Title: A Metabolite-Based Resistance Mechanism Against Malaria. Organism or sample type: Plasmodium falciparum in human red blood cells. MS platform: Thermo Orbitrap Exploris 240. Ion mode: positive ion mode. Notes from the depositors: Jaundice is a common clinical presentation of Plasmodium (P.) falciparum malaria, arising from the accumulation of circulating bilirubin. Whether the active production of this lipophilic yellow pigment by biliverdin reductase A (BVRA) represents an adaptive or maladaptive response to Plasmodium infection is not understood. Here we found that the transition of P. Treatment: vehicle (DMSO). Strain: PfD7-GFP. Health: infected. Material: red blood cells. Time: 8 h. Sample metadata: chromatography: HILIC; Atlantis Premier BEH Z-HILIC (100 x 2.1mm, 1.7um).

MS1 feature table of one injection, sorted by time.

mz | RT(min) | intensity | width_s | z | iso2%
636.3337 | 5.92 | 1.0e5 | 12 | - | -
303.1909 | 5.94 | 5.2e5 | 11 | 1 | -
164.1278 | 5.94 | 1.5e5 | 11 | - | -
118.0788 | 5.94 | 1.0e5 | 7 | - | -
521.2539 | 5.94 | 1.0e5 | 12 | 1 | -
654.2996 | 5.94 | 7.4e4 | 16 | - | -
140.0679 | 5.95 | 2.2e5 | 9 | - | -
733.2543 | 5.95 | 9.0e4 | 17 | 1 | -
357.1182 | 5.95 | 6.5e4 | 21 | - | -
670.2734 | 5.95 | 6.4e4 | 16 | - | -
471.1954 | 5.97 | 2.8e5 | 15 | - | -
433.2396 | 5.97 | 2.2e5 | 15 | - | -
118.0685 | 5.97 | 1.3e5 | 9 | - | -
118.1040 | 5.97 | 1.1e5 | 11 | - | -
230.1513 | 5.97 | 7.9e4 | 16 | - | -
356.1219 | 5.97 | 6.6e4 | 21 | - | -
316.1731 | 5.97 | 6.4e4 | 11 | - | -
188.1277 | 5.99 | 5.3e5 | 5 | - | -
273.1207 | 5.99 | 1.0e5 | 15 | - | -
316.1486 | 5.99 | 5.8e4 | 12 | - | -
140.0679 | 6.00 | 2.2e5 | 10 | - | -
118.1027 | 6.00 | 1.0e5 | 9 | - | -
372.0803 | 6.00 | 6.2e4 | 11 | - | -
83.0601 | 6.02 | 2.2e5 | 38 | - | -
119.0919 | 6.02 | 2.0e5 | 7 | - | -
362.2221 | 6.02 | 1.2e5 | 19 | - | -
118.0957 | 6.02 | 8.2e4 | 11 | - | -
171.0760 | 6.02 | 7.2e4 | 18 | - | -
146.0921 | 6.03 | 3.9e5 | 16 | 1 | -
653.2964 | 6.03 | 2.5e5 | 16 | - | -
346.2330 | 6.03 | 2.5e5 | 13 | 1 | -
317.1581 | 6.03 | 1.3e5 | 18 | - | -
184.1328 | 6.05 | 5.3e5 | 6 | 1 | -
119.0829 | 6.05 | 3.9e5 | 15 | - | -
257.1467 | 6.06 | 1.7e5 | 13 | - | -
794.4407 | 6.06 | 5.7e4 | 6 | - | -
194.1172 | 6.08 | 4.0e5 | 26 | - | -
177.1424 | 6.08 | 1.8e5 | 19 | - | -
358.2329 | 6.09 | 2.1e5 | 10 | 1 | -
184.0899 | 6.09 | 1.4e5 | 13 | - | -
